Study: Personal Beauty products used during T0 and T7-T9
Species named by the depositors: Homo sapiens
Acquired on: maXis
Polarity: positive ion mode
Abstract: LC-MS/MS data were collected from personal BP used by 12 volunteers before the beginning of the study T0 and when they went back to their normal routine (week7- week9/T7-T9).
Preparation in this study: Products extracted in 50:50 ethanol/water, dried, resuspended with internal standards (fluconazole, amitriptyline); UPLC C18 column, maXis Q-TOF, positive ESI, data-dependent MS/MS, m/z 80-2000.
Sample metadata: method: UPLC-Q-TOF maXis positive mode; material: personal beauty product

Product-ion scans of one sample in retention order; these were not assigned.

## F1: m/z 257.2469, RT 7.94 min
83.0827 (Intensität 74)
85.1044 (Intensität 89)
117.9621 (Intensität 97)
118.9639 (Intensität 77)
143.1057 (Intensität 98)
174.0984 (Intensität 100)
176.8424 (Intensität 82)
187.1626 (Intensität 91)
203.9944 (Intensität 80)
233.9200 (Intensität 95)

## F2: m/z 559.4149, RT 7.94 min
143.9679 (Intensität 7)
168.0326 (Intensität 7)
184.8867 (Intensität 7)
231.9509 (Intensität 9)
266.9379 (Intensität 6)
303.2103 (Intensität 6)
337.6523 (Intensität 6)
374.0965 (Intensität 7)
410.7061 (Intensität 7)
559.4177 (Intensität 100)

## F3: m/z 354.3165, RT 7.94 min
97.0487 (Intensität 70)
98.0481 (Intensität 72)
110.9863 (Intensität 57)
125.1282 (Intensität 65)
191.1506 (Intensität 56)
259.8625 (Intensität 63)
313.2879 (Intensität 100)
314.1774 (Intensität 66)
331.3079 (Intensität 99)
332.3020 (Intensität 84)

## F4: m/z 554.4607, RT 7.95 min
127.1085 (Intensität 34)
207.0324 (Intensität 100)
225.0753 (Intensität 36)
298.0765 (Intensität 40)
355.0701 (Intensität 46)
371.1002 (Intensität 50)
383.3112 (Intensität 84)
537.4305 (Intensität 85)
538.4936 (Intensität 35)
554.4616 (Intensität 39)

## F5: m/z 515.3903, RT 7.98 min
202.9993 (Intensität 15)
267.1461 (Intensität 12)
299.1535 (Intensität 11)
327.2716 (Intensität 14)
409.8167 (Intensität 16)
437.3363 (Intensität 15)
449.1597 (Intensität 15)
456.3121 (Intensität 14)
468.7754 (Intensität 11)
515.3912 (Intensität 100)

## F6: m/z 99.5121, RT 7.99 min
98.9826 (Intensität 100)

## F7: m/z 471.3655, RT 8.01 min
80.9476 (Intensität 10)
153.0004 (Intensität 12)
156.0474 (Intensität 10)
330.8165 (Intensität 11)
368.9204 (Intensität 14)
414.8102 (Intensität 14)
425.2073 (Intensität 13)
426.2943 (Intensität 11)
469.3768 (Intensität 20)
471.3658 (Intensität 100)

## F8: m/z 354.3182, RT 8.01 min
99.0588 (Intensität 38)
113.0759 (Intensität 39)
115.0355 (Intensität 39)
131.0896 (Intensität 44)
147.1012 (Intensität 47)
331.3016 (Intensität 100)
332.3070 (Intensität 39)
332.4058 (Intensität 42)
354.3154 (Intensität 40)
354.3223 (Intensität 66)

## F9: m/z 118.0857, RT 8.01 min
86.8354 (Intensität 14)
95.5156 (Intensität 26)
109.1428 (Intensität 14)
118.0857 (Intensität 100)

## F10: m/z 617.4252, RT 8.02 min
271.1284 (Intensität 22)
308.8551 (Intensität 16)
336.2515 (Intensität 16)
373.1710 (Intensität 14)
373.4130 (Intensität 15)
384.1065 (Intensität 16)
574.0894 (Intensität 14)
577.4463 (Intensität 39)
578.4564 (Intensität 17)
617.4214 (Intensität 100)

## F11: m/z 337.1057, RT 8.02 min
158.9640 (Intensität 36)
184.8924 (Intensität 38)
185.1547 (Intensität 47)
197.0892 (Intensität 33)
247.9405 (Intensität 40)
256.9230 (Intensität 35)
297.2415 (Intensität 49)
315.2253 (Intensität 62)
331.2216 (Intensität 38)
337.1038 (Intensität 100)

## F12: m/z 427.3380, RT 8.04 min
191.1070 (Intensität 25)
205.0125 (Intensität 23)
292.7991 (Intensität 40)
369.2451 (Intensität 24)
370.9585 (Intensität 25)
383.8884 (Intensität 24)
404.8457 (Intensität 28)
407.8272 (Intensität 28)
425.2812 (Intensität 26)
427.3426 (Intensität 100)

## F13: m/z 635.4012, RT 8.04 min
80.9482 (Intensität 96)
184.8924 (Intensität 69)
190.0284 (Intensität 45)
233.1518 (Intensität 54)
283.2581 (Intensität 68)
338.1096 (Intensität 46)
577.4379 (Intensität 100)
578.4539 (Intensität 47)
595.6804 (Intensität 51)
635.3941 (Intensität 91)

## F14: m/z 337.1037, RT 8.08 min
151.0126 (Intensität 19)
151.0981 (Intensität 27)
193.9757 (Intensität 42)
229.1109 (Intensität 33)
265.1289 (Intensität 24)
285.1347 (Intensität 36)
290.9005 (Intensität 33)
303.1414 (Intensität 41)
306.0385 (Intensität 30)
337.1044 (Intensität 100)

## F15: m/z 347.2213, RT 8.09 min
85.1174 (Intensität 100)
118.9792 (Intensität 63)
175.9818 (Intensität 95)
183.0641 (Intensität 67)
187.0285 (Intensität 77)
191.0217 (Intensität 87)
205.0152 (Intensität 65)
206.0669 (Intensität 65)
288.1133 (Intensität 70)
318.1260 (Intensität 66)

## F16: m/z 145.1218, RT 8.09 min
104.0467 (Intensität 36)
121.9660 (Intensität 45)
145.1206 (Intensität 100)

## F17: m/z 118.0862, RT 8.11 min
104.6702 (Intensität 10)
114.9502 (Intensität 12)
118.0864 (Intensität 100)

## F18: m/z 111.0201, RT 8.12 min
92.9527 (Intensität 49)
98.0068 (Intensität 52)
100.0087 (Intensität 100)
102.0508 (Intensität 48)
106.0148 (Intensität 57)
109.0181 (Intensität 47)
111.0220 (Intensität 57)

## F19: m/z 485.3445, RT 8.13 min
140.0709 (Intensität 29)
186.8898 (Intensität 27)
313.2726 (Intensität 24)
344.1603 (Intensität 23)
369.2218 (Intensität 28)
379.7549 (Intensität 25)
462.2512 (Intensität 22)
470.3733 (Intensität 20)
483.2701 (Intensität 23)
485.3443 (Intensität 100)

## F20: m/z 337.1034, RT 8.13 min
140.0685 (Intensität 19)
197.9691 (Intensität 29)
200.8888 (Intensität 14)
242.8487 (Intensität 17)
298.8886 (Intensität 19)
302.1764 (Intensität 18)
303.1483 (Intensität 16)
331.8656 (Intensität 17)
333.8568 (Intensität 15)
337.1012 (Intensität 100)

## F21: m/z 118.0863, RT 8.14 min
75.4494 (Intensität 16)
87.6747 (Intensität 11)
96.5109 (Intensität 19)
105.5200 (Intensität 21)
118.0863 (Intensität 100)

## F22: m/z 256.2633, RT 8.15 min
84.0788 (Intensität 7)
139.9862 (Intensität 5)
141.9808 (Intensität 7)
153.0888 (Intensität 6)
203.9605 (Intensität 6)
215.8897 (Intensität 13)
228.9002 (Intensität 6)
233.8948 (Intensität 5)
234.9034 (Intensität 5)
256.2653 (Intensität 100)

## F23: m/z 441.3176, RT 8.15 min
144.0778 (Intensität 12)
262.1141 (Intensität 10)
306.0280 (Intensität 10)
330.8705 (Intensität 9)
369.8103 (Intensität 11)
381.1935 (Intensität 10)
419.8905 (Intensität 9)
438.5071 (Intensität 24)
439.5256 (Intensität 12)
441.3158 (Intensität 100)

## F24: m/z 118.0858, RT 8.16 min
80.1714 (Intensität 32)
113.9421 (Intensität 16)
118.0867 (Intensität 100)

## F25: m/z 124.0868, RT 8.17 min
93.9521 (Intensität 15)
124.0865 (Intensität 100)

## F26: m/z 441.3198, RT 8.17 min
101.0052 (Intensität 20)
103.0514 (Intensität 18)
141.1648 (Intensität 17)
157.0871 (Intensität 14)
279.2073 (Intensität 15)
323.0844 (Intensität 17)
387.1200 (Intensität 20)
438.5051 (Intensität 15)
439.4992 (Intensität 21)
441.3188 (Intensität 100)

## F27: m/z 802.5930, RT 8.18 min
133.0876 (Intensität 70)
142.1680 (Intensität 51)
242.1707 (Intensität 50)
350.7936 (Intensität 43)
410.7185 (Intensität 43)
507.6951 (Intensität 50)
577.4442 (Intensität 100)
578.4748 (Intensität 62)
651.5506 (Intensität 46)
762.9537 (Intensität 48)

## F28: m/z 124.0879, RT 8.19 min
123.0820 (Intensität 11)
123.8640 (Intensität 11)
124.0349 (Intensität 11)
124.0878 (Intensität 100)

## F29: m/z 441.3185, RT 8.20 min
117.0873 (Intensität 21)
297.2415 (Intensität 14)
310.8533 (Intensität 13)
358.1409 (Intensität 12)
397.2141 (Intensität 12)
400.7243 (Intensität 8)
400.9073 (Intensität 11)
438.5013 (Intensität 11)
439.4986 (Intensität 34)
441.3188 (Intensität 100)

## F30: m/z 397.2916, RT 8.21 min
115.9607 (Intensität 24)
189.0077 (Intensität 18)
227.0396 (Intensität 19)
314.1921 (Intensität 21)
333.1857 (Intensität 26)
352.7814 (Intensität 18)
356.1874 (Intensität 19)
377.0484 (Intensität 17)
383.3082 (Intensität 19)
397.2923 (Intensität 100)
